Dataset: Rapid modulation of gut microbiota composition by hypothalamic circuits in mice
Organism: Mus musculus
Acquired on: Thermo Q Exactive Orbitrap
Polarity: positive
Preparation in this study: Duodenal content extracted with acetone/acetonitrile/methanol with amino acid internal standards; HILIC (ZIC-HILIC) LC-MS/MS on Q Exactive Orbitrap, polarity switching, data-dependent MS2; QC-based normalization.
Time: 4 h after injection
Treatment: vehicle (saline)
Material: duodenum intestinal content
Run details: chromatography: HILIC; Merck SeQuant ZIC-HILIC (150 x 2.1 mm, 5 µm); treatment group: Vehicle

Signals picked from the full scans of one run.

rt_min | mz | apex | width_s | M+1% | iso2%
4.37 | 430.367 | 4.2e5 | 16 | 31 | -
4.37 | 269.101 | 2.8e5 | 16 | - | -
4.37 | 767.399 | 2.8e5 | 13 | 41 | -
4.37 | 219.097 | 1.3e5 | 16 | - | -
4.37 | 661.318 | 1.2e5 | 20 | - | -
4.37 | 324.289 | 1.0e5 | 13 | - | -
4.37 | 67.025 | 7.8e4 | 13 | - | -
4.37 | 195.149 | 7.3e4 | 29 | - | -
4.37 | 177.139 | 7.1e4 | 13 | - | -
4.37 | 343.197 | 6.8e4 | 42 | - | -
4.37 | 132.826 | 5.7e4 | 20 | - | -
4.37 | 167.118 | 4.5e4 | 16 | - | -
4.37 | 109.072 | 4.4e4 | 62 | - | -
4.37 | 85.061 | 4.4e4 | 46 | - | -
4.37 | 80.037 | 4.3e4 | 65 | - | -
4.42 | 84.081 | 1.7e6 | 33 | - | -
4.42 | 446.399 | 7.4e5 | 13 | 36 | -
4.42 | 496.272 | 5.8e5 | 20 | 32 | -
4.42 | 372.347 | 5.1e5 | 16 | 24 | -
4.42 | 138.042 | 4.3e5 | 10 | - | -
4.42 | 173.107 | 2.3e5 | 16 | - | -
4.42 | 312.130 | 1.9e5 | 16 | - | -
4.42 | 121.040 | 1.8e5 | 20 | - | -
4.42 | 190.134 | 1.4e5 | 23 | - | -
4.42 | 428.352 | 1.2e5 | 13 | - | -
4.42 | 174.103 | 5.4e4 | 13 | - | -
4.42 | 180.088 | 5.2e4 | 32 | - | -
4.42 | 458.362 | 4.4e4 | 13 | - | -
4.42 | 71.060 | 4.3e4 | 150 | - | -
4.47 | 182.154 | 6.7e5 | 13 | - | -
4.47 | 160.133 | 5.9e5 | 16 | - | -
4.47 | 343.303 | 7.8e4 | 49 | - | -
4.47 | 788.542 | 4.4e4 | 39 | - | -
4.47 | 73.084 | 3.4e4 | 85 | - | -
4.53 | 636.342 | 1.7e6 | 13 | 40 | 10
4.53 | 137.039 | 1.1e6 | 16 | - | -
4.53 | 100.076 | 1.0e6 | 20 | - | -
4.53 | 137.088 | 9.6e5 | 20 | - | -
4.53 | 137.002 | 5.9e5 | 16 | - | -
4.53 | 634.326 | 4.3e5 | 10 | - | -
4.53 | 60.045 | 4.3e5 | 49 | - | -
4.53 | 373.208 | 2.9e5 | 26 | 21 | -
4.53 | 155.107 | 2.1e5 | 16 | - | -
4.53 | 513.299 | 2.0e5 | 13 | - | -
4.53 | 137.064 | 1.9e5 | 29 | - | -
4.53 | 137.027 | 1.6e5 | 13 | - | -
4.53 | 136.038 | 9.5e4 | 16 | - | -
4.53 | 718.397 | 7.9e4 | 13 | - | -
4.53 | 347.135 | 6.7e4 | 19 | - | -
4.53 | 400.321 | 6.6e4 | 36 | - | -
4.53 | 197.092 | 5.5e4 | 26 | - | -
4.53 | 144.081 | 5.5e4 | 42 | - | -
4.53 | 125.107 | 5.0e4 | 33 | - | -
4.53 | 72.044 | 4.8e4 | 124 | - | -
4.53 | 345.176 | 4.5e4 | 20 | - | -
4.53 | 111.092 | 4.4e4 | 105 | - | -
4.53 | 112.087 | 4.4e4 | 62 | - | -
4.53 | 251.185 | 3.5e4 | 130 | - | -
4.58 | 178.072 | 1.8e6 | 13 | - | -
4.58 | 272.160 | 7.6e5 | 16 | 11 | -
4.58 | 154.072 | 7.0e5 | 13 | - | -
4.58 | 274.081 | 5.7e5 | 13 | - | -
4.58 | 67.042 | 3.7e5 | 107 | - | -
4.58 | 110.035 | 3.4e5 | 13 | - | -
4.58 | 883.555 | 2.6e5 | 13 | - | -
4.58 | 357.213 | 2.1e5 | 23 | - | -
4.58 | 159.028 | 2.1e5 | 16 | - | -
4.58 | 404.142 | 1.9e5 | 13 | - | -
4.58 | 361.171 | 1.9e5 | 20 | - | -
4.58 | 183.091 | 1.7e5 | 19 | - | -
4.58 | 290.134 | 1.4e5 | 20 | - | -
4.58 | 160.062 | 1.3e5 | 13 | - | -
4.58 | 868.458 | 1.3e5 | 20 | - | -
4.58 | 81.042 | 1.2e5 | 29 | - | -
4.58 | 67.028 | 1.1e5 | 10 | - | -
4.58 | 197.078 | 9.8e4 | 13 | - | -
4.58 | 127.050 | 5.1e4 | 32 | - | -
4.58 | 117.102 | 5.1e4 | 36 | - | -
4.58 | 310.165 | 5.0e4 | 19 | - | -
4.58 | 110.054 | 4.9e4 | 124 | - | -
4.58 | 433.387 | 4.7e4 | 29 | - | -
4.58 | 238.143 | 4.4e4 | 65 | - | -
4.58 | 95.056 | 3.8e4 | 92 | - | -
4.64 | 118.086 | 1.7e6 | 108 | - | -
4.64 | 74.096 | 1.0e6 | 176 | - | -
4.64 | 104.071 | 5.7e5 | 56 | 5 | -
4.64 | 885.570 | 4.8e5 | 13 | 47 | -
4.64 | 652.338 | 4.6e5 | 13 | 31 | -
4.64 | 387.223 | 4.0e5 | 16 | 20 | -
4.64 | 60.081 | 3.5e5 | 39 | - | -
4.64 | 792.576 | 3.0e5 | 19 | 52 | -
4.64 | 83.041 | 2.2e5 | 52 | - | -
4.64 | 250.104 | 2.1e5 | 13 | - | -
4.64 | 148.039 | 1.7e5 | 29 | - | -
4.64 | 330.300 | 1.4e5 | 13 | - | -
4.64 | 131.162 | 1.4e5 | 91 | - | -
4.64 | 401.239 | 1.1e5 | 29 | - | -
4.64 | 389.203 | 1.1e5 | 13 | - | -
4.64 | 573.356 | 8.9e4 | 19 | - | -
4.64 | 397.244 | 7.7e4 | 16 | - | -
4.64 | 405.198 | 7.5e4 | 13 | - | -
4.64 | 432.209 | 7.0e4 | 16 | - | -
4.64 | 494.347 | 6.9e4 | 13 | - | -
4.64 | 117.074 | 6.6e4 | 131 | - | -
4.64 | 749.531 | 6.2e4 | 23 | - | -
4.64 | 169.097 | 5.5e4 | 78 | - | -
4.64 | 137.072 | 5.5e4 | 29 | - | -
4.64 | 310.310 | 4.5e4 | 105 | - | -
4.69 | 766.559 | 1.6e6 | 16 | 44 | -
4.69 | 100.076 | 1.3e6 | 30 | - | -
4.69 | 764.543 | 5.8e5 | 16 | 41 | -
4.69 | 794.590 | 2.3e5 | 16 | 38 | -
4.69 | 259.201 | 2.3e5 | 26 | - | -
4.69 | 369.213 | 2.2e5 | 16 | - | -
4.69 | 426.234 | 1.6e5 | 26 | - | -
4.69 | 567.350 | 1.2e5 | 13 | - | -
4.69 | 498.324 | 1.2e5 | 36 | - | -
4.69 | 276.101 | 1.0e5 | 16 | - | -
4.69 | 577.518 | 1.0e5 | 19 | - | -
4.80 | 172.060 | 3.4e5 | 16 | - | -
4.80 | 171.076 | 1.7e5 | 16 | - | -
4.80 | 432.383 | 1.6e5 | 46 | - | -
4.80 | 130.109 | 1.2e5 | 97 | - | -
4.80 | 136.112 | 9.5e4 | 62 | - | -
4.80 | 156.138 | 9.4e4 | 39 | - | -
4.80 | 174.185 | 6.5e4 | 16 | - | -
4.80 | 331.095 | 6.5e4 | 39 | - | -
4.80 | 211.069 | 5.5e4 | 13 | - | -
4.80 | 302.171 | 5.3e4 | 13 | - | -
4.80 | 308.097 | 4.9e4 | 20 | - | -
4.80 | 419.213 | 4.4e4 | 16 | - | -
4.85 | 130.159 | 1.5e6 | 20 | - | -
4.85 | 130.050 | 1.3e6 | 16 | 5 | -
4.85 | 88.076 | 3.7e5 | 46 | - | -
4.85 | 168.065 | 3.6e5 | 29 | - | -
4.85 | 390.321 | 3.2e5 | 26 | 26 | -
4.85 | 340.125 | 2.5e5 | 16 | - | -
4.85 | 503.246 | 2.3e5 | 16 | 28 | -
4.85 | 520.272 | 1.7e5 | 16 | 23 | -
4.85 | 124.076 | 1.2e5 | 46 | - | -
4.85 | 676.365 | 1.0e5 | 16 | - | -
4.85 | 103.955 | 8.0e4 | 36 | - | -
4.85 | 199.144 | 6.3e4 | 23 | - | -
4.85 | 334.160 | 6.1e4 | 13 | - | -
4.85 | 389.182 | 5.5e4 | 16 | - | -
4.85 | 559.308 | 4.6e4 | 13 | - | -
4.85 | 105.953 | 4.5e4 | 26 | - | -
4.85 | 575.372 | 4.0e4 | 16 | - | -
4.85 | 144.138 | 3.9e4 | 46 | - | -
4.85 | 176.164 | 3.7e4 | 16 | - | -
4.85 | 178.134 | 3.6e4 | 13 | - | -
4.91 | 180.102 | 1.5e6 | 16 | 11 | -
4.91 | 90.055 | 1.4e6 | 62 | - | -
4.91 | 194.154 | 1.3e6 | 16 | 13 | -
4.91 | 220.100 | 7.6e5 | 20 | 10 | -
4.91 | 247.129 | 4.0e5 | 20 | 9 | -
4.91 | 229.118 | 3.9e5 | 13 | - | -
4.91 | 214.180 | 3.6e5 | 16 | 11 | -
4.91 | 120.081 | 2.9e5 | 26 | - | -
4.91 | 409.244 | 1.5e5 | 20 | 22 | -
4.91 | 274.139 | 1.3e5 | 16 | - | -
4.91 | 229.154 | 1.1e5 | 39 | - | -
4.91 | 150.055 | 9.5e4 | 23 | - | -
4.91 | 430.229 | 9.2e4 | 16 | - | -
4.91 | 205.097 | 9.1e4 | 20 | - | -
4.91 | 203.178 | 8.6e4 | 13 | - | -
4.91 | 371.228 | 8.6e4 | 26 | - | -
4.91 | 428.250 | 7.5e4 | 20 | - | -
4.91 | 450.393 | 6.1e4 | 13 | - | -
4.91 | 224.107 | 5.5e4 | 13 | - | -
4.91 | 258.145 | 5.5e4 | 46 | - | -
4.91 | 130.061 | 4.9e4 | 26 | - | -
4.91 | 589.351 | 4.4e4 | 26 | - | -
4.91 | 81.025 | 4.3e4 | 56 | - | -
4.91 | 147.984 | 4.3e4 | 26 | - | -
4.91 | 208.133 | 4.2e4 | 33 | - | -
4.91 | 105.070 | 3.6e4 | 16 | - | -
4.96 | 72.081 | 5.8e5 | 49 | - | -
4.96 | 512.467 | 4.6e5 | 13 | - | -
4.96 | 138.091 | 3.9e5 | 33 | 8 | -
4.96 | 210.091 | 1.6e5 | 16 | - | -
4.96 | 470.260 | 1.2e5 | 20 | - | -
4.96 | 334.237 | 9.3e4 | 13 | - | -
4.96 | 286.237 | 8.7e4 | 16 | - | -
4.96 | 149.042 | 8.0e4 | 46 | - | -
4.96 | 132.011 | 7.3e4 | 16 | - | -
4.96 | 291.101 | 5.9e4 | 16 | - | -
4.96 | 109.101 | 5.9e4 | 13 | - | -
4.96 | 170.081 | 5.7e4 | 20 | - | -
4.96 | 284.149 | 5.5e4 | 13 | - | -
4.96 | 151.112 | 4.8e4 | 13 | - | -
4.96 | 444.245 | 4.3e4 | 26 | - | -
4.96 | 529.295 | 3.4e4 | 36 | - | -
5.02 | 484.436 | 6.6e5 | 13 | - | -
5.02 | 166.123 | 2.7e5 | 20 | - | -
5.02 | 131.016 | 1.5e5 | 36 | - | -
5.02 | 243.170 | 1.4e5 | 20 | - | -
5.02 | 208.064 | 1.3e5 | 16 | - | -
5.02 | 176.118 | 1.3e5 | 23 | - | -
5.02 | 333.217 | 9.7e4 | 16 | - | -
5.02 | 89.071 | 4.5e4 | 160 | - | -
5.07 | 293.113 | 1.8e6 | 13 | 16 | -
5.07 | 472.342 | 1.5e6 | 13 | - | -
5.07 | 286.310 | 6.3e5 | 23 | 21 | -
5.07 | 146.154 | 5.2e5 | 20 | 6 | -
5.07 | 98.060 | 3.1e5 | 150 | - | -
5.07 | 541.196 | 2.3e5 | 16 | - | -
5.07 | 558.222 | 1.3e5 | 13 | - | -
5.07 | 808.404 | 1.3e5 | 13 | - | -
5.07 | 81.047 | 1.2e5 | 26 | - | -
5.07 | 141.113 | 1.1e5 | 56 | - | -
5.07 | 79.990 | 1.1e5 | 68 | - | -
5.07 | 190.107 | 1.1e5 | 16 | - | -
5.07 | 159.124 | 9.8e4 | 94 | - | -
5.07 | 418.352 | 7.8e4 | 13 | - | -
5.07 | 740.520 | 6.0e4 | 20 | - | -
5.07 | 388.305 | 6.0e4 | 43 | - | -
5.07 | 75.100 | 5.6e4 | 81 | - | -
5.07 | 742.537 | 5.6e4 | 33 | - | -
5.07 | 222.149 | 5.3e4 | 153 | - | -
5.07 | 161.107 | 5.2e4 | 42 | - | -
5.07 | 661.318 | 5.1e4 | 30 | - | -
5.07 | 201.168 | 5.0e4 | 16 | - | -
5.07 | 136.076 | 4.9e4 | 33 | - | -
5.07 | 158.096 | 4.8e4 | 68 | - | -
5.07 | 150.047 | 4.1e4 | 26 | - | -
5.07 | 151.164 | 3.5e4 | 13 | - | -
5.13 | 442.389 | 1.6e6 | 13 | - | -
5.13 | 450.358 | 1.6e6 | 13 | 32 | -
5.13 | 446.326 | 1.2e6 | 13 | - | -
5.13 | 245.076 | 6.5e5 | 16 | - | -
5.13 | 440.373 | 4.0e5 | 13 | - | -
5.13 | 113.034 | 3.7e5 | 16 | - | -
5.13 | 185.107 | 3.4e5 | 16 | - | -
5.13 | 154.038 | 3.2e5 | 13 | - | -
5.13 | 110.035 | 1.9e5 | 13 | - | -
5.13 | 777.395 | 1.7e5 | 16 | - | -
5.13 | 515.286 | 1.2e5 | 33 | - | -
5.13 | 164.107 | 8.5e4 | 29 | - | -
5.13 | 310.139 | 8.0e4 | 13 | - | -
5.13 | 102.037 | 5.2e4 | 26 | - | -
5.13 | 151.042 | 3.8e4 | 33 | - | -
5.18 | 685.358 | 4.8e5 | 16 | 37 | -
5.18 | 414.322 | 4.6e5 | 16 | - | -
5.18 | 139.061 | 4.2e5 | 16 | - | -
5.18 | 668.331 | 2.4e5 | 16 | - | -
5.18 | 277.154 | 1.7e5 | 20 | - | -
5.18 | 150.128 | 1.4e5 | 20 | - | -
5.18 | 129.102 | 1.0e5 | 98 | - | -
5.18 | 284.294 | 9.2e4 | 23 | - | -
5.18 | 476.305 | 8.0e4 | 111 | - | -
5.18 | 257.113 | 7.9e4 | 20 | - | -
5.18 | 189.069 | 7.8e4 | 20 | - | -
5.18 | 152.107 | 7.5e4 | 59 | - | -
5.18 | 131.081 | 5.4e4 | 19 | - | -
5.18 | 199.180 | 5.3e4 | 82 | - | -
5.18 | 196.133 | 4.7e4 | 23 | - | -
5.18 | 161.092 | 3.9e4 | 120 | - | -
5.24 | 85.028 | 1.1e6 | 16 | - | -
5.24 | 412.342 | 9.0e5 | 13 | - | -
5.24 | 85.026 | 3.5e5 | 20 | - | -
5.24 | 196.169 | 3.1e5 | 20 | - | -
5.24 | 92.002 | 2.7e5 | 16 | - | -
5.24 | 64.016 | 2.5e5 | 26 | - | -
5.24 | 174.149 | 9.2e4 | 19 | - | -
5.24 | 210.123 | 8.1e4 | 20 | - | -
5.24 | 171.113 | 6.2e4 | 29 | - | -
5.24 | 109.072 | 5.5e4 | 59 | - | -
5.24 | 75.055 | 5.5e4 | 45 | - | -
5.24 | 126.128 | 4.8e4 | 56 | - | -
5.29 | 85.027 | 1.2e6 | 13 | - | -
5.29 | 384.311 | 6.7e5 | 13 | - | -
5.29 | 410.289 | 4.1e5 | 13 | - | -
5.29 | 420.310 | 3.3e5 | 13 | - | -
5.29 | 434.203 | 2.7e5 | 23 | - | -
5.29 | 201.113 | 2.2e5 | 13 | - | -
5.29 | 410.327 | 1.7e5 | 10 | - | -
5.29 | 239.118 | 1.2e5 | 16 | - | -
5.29 | 81.042 | 1.1e5 | 62 | - | -
5.29 | 175.071 | 1.0e5 | 23 | - | -
5.29 | 432.280 | 9.6e4 | 107 | - | -
5.29 | 69.068 | 8.2e4 | 16 | - | -
5.29 | 156.102 | 6.4e4 | 49 | - | -
5.29 | 176.113 | 6.0e4 | 29 | - | -
5.29 | 81.064 | 5.9e4 | 264 | - | -
5.29 | 71.085 | 5.8e4 | 16 | - | -
5.29 | 152.058 | 5.5e4 | 88 | - | -
5.29 | 242.149 | 5.4e4 | 36 | - | -
5.29 | 417.234 | 5.4e4 | 20 | - | -
5.29 | 92.037 | 5.2e4 | 101 | - | -
5.35 | 137.046 | 1.5e6 | 39 | - | -
5.35 | 90.055 | 1.2e6 | 61 | - | -
5.35 | 124.112 | 8.6e5 | 16 | - | -
5.35 | 84.057 | 8.1e5 | 42 | - | -
5.35 | 392.279 | 7.3e5 | 10 | - | -
5.35 | 83.063 | 6.0e5 | 45 | - | -
5.35 | 60.045 | 4.4e5 | 45 | - | -
5.35 | 390.321 | 3.9e5 | 16 | - | -
5.35 | 663.334 | 2.0e5 | 36 | 42 | -
5.35 | 388.253 | 1.3e5 | 111 | - | -
5.35 | 200.107 | 7.6e4 | 13 | - | -
5.35 | 151.123 | 6.5e4 | 26 | - | -
5.35 | 148.112 | 4.6e4 | 16 | - | -
5.35 | 86.024 | 4.5e4 | 137 | - | -
5.35 | 193.134 | 3.7e4 | 23 | - | -
5.40 | 366.264 | 1.4e6 | 13 | 22 | -
5.40 | 180.102 | 1.3e6 | 13 | 12 | -
5.40 | 200.164 | 9.5e5 | 26 | - | -
5.40 | 170.117 | 3.9e5 | 16 | - | -
5.40 | 240.196 | 3.0e5 | 16 | - | -
5.40 | 83.081 | 2.9e5 | 65 | - | -
5.40 | 266.175 | 1.6e5 | 13 | - | -
5.40 | 222.185 | 9.7e4 | 13 | - | -
5.40 | 128.143 | 9.2e4 | 19 | - | -
5.40 | 149.107 | 9.0e4 | 19 | - | -
5.40 | 86.070 | 6.9e4 | 33 | - | -
5.40 | 162.149 | 6.7e4 | 16 | - | -
5.40 | 163.123 | 6.1e4 | 26 | - | -
5.40 | 278.142 | 6.0e4 | 13 | - | -
5.40 | 195.149 | 5.2e4 | 39 | - | -
5.40 | 156.059 | 5.0e4 | 13 | - | -
5.40 | 228.196 | 4.8e4 | 36 | - | -
5.40 | 112.076 | 4.1e4 | 46 | - | -
5.40 | 224.128 | 3.8e4 | 39 | - | -
5.45 | 382.258 | 5.3e5 | 10 | - | -
5.45 | 438.321 | 3.5e5 | 16 | 28 | -
5.45 | 866.626 | 6.9e4 | 16 | - | -
5.45 | 345.130 | 5.6e4 | 13 | - | -
5.45 | 202.180 | 4.0e4 | 59 | - | -
5.51 | 340.248 | 1.0e6 | 13 | 19 | -
5.51 | 206.084 | 6.1e5 | 36 | - | -
5.51 | 330.263 | 5.9e5 | 10 | - | -
5.51 | 328.248 | 4.8e5 | 16 | - | -
5.51 | 81.047 | 1.4e5 | 68 | - | -
5.51 | 235.144 | 1.1e5 | 19 | - | -
5.51 | 204.113 | 8.8e4 | 16 | - | -
5.51 | 470.260 | 8.5e4 | 16 | - | -
5.51 | 168.065 | 6.3e4 | 39 | - | -
5.51 | 178.123 | 4.7e4 | 49 | - | -
5.56 | 245.186 | 5.6e5 | 16 | - | -
5.56 | 114.091 | 5.1e5 | 46 | 7 | -
5.56 | 412.305 | 4.6e5 | 13 | - | -
5.56 | 142.086 | 4.2e5 | 16 | - | -
5.56 | 440.337 | 3.4e5 | 26 | 30 | -
5.56 | 154.123 | 2.7e5 | 13 | - | -
5.56 | 398.290 | 2.3e5 | 26 | - | -
5.56 | 442.353 | 1.5e5 | 23 | 21 | -
5.56 | 162.102 | 1.1e5 | 16 | - | -
5.56 | 137.107 | 1.0e5 | 19 | - | -
5.56 | 472.399 | 4.9e4 | 13 | - | -
5.56 | 188.128 | 4.6e4 | 19 | - | -
5.56 | 184.108 | 3.6e4 | 42 | - | -
5.62 | 302.232 | 6.7e5 | 13 | - | -
5.62 | 312.216 | 4.8e5 | 16 | - | -
5.62 | 410.290 | 3.7e5 | 13 | - | -
5.62 | 300.216 | 3.2e5 | 13 | - | -
5.62 | 256.190 | 1.8e5 | 10 | - | -
5.62 | 444.368 | 1.7e5 | 16 | - | -
5.62 | 299.233 | 1.7e5 | 19 | - | -
5.62 | 147.115 | 1.5e5 | 13 | - | -
5.62 | 472.277 | 1.3e5 | 19 | - | -
5.62 | 123.092 | 7.3e4 | 29 | - | -
5.62 | 81.048 | 4.0e4 | 13 | - | -
5.67 | 384.274 | 1.6e6 | 16 | 22 | -
5.67 | 498.324 | 9.1e5 | 16 | 29 | -
5.67 | 458.348 | 5.3e5 | 13 | - | -
5.67 | 333.122 | 1.4e5 | 16 | - | -
5.67 | 370.258 | 1.1e5 | 10 | - | -
5.67 | 152.071 | 9.9e4 | 16 | - | -
5.67 | 139.112 | 8.2e4 | 16 | - | -
5.67 | 402.321 | 7.5e4 | 16 | - | -
5.67 | 515.352 | 5.5e4 | 13 | - | -
5.67 | 223.144 | 4.3e4 | 52 | - | -
5.67 | 209.128 | 3.6e4 | 39 | - | -
5.67 | 210.112 | 3.5e4 | 29 | - | -
5.72 | 258.206 | 1.3e6 | 10 | - | -
5.72 | 72.081 | 4.7e5 | 23 | - | -
5.72 | 298.201 | 2.1e5 | 13 | - | -
5.72 | 158.117 | 2.1e5 | 13 | - | -
5.72 | 271.092 | 1.6e5 | 13 | - | -
5.72 | 444.332 | 1.5e5 | 10 | - | -
5.72 | 387.223 | 7.1e4 | 23 | - | -
5.72 | 196.133 | 5.6e4 | 23 | - | -
5.72 | 169.133 | 4.9e4 | 45 | - | -
5.72 | 179.118 | 4.8e4 | 32 | - | -
5.72 | 111.092 | 4.6e4 | 32 | - | -
5.72 | 226.180 | 3.8e4 | 29 | - | -
5.78 | 456.332 | 1.4e6 | 13 | 27 | -
5.78 | 430.316 | 1.0e6 | 19 | 24 | -
5.78 | 410.105 | 4.2e5 | 16 | - | -
5.78 | 481.281 | 3.1e5 | 48 | 11 | -
5.78 | 536.324 | 2.8e5 | 45 | - | -
5.78 | 533.283 | 1.3e5 | 32 | - | -
5.78 | 478.316 | 1.3e5 | 13 | - | -
5.78 | 842.625 | 1.3e5 | 16 | 46 | -
5.78 | 534.345 | 9.4e4 | 19 | - | -
5.78 | 181.133 | 7.2e4 | 55 | - | -
5.78 | 145.097 | 7.0e4 | 13 | - | -
5.78 | 228.159 | 7.0e4 | 19 | - | -
5.78 | 519.297 | 4.2e4 | 26 | - | -
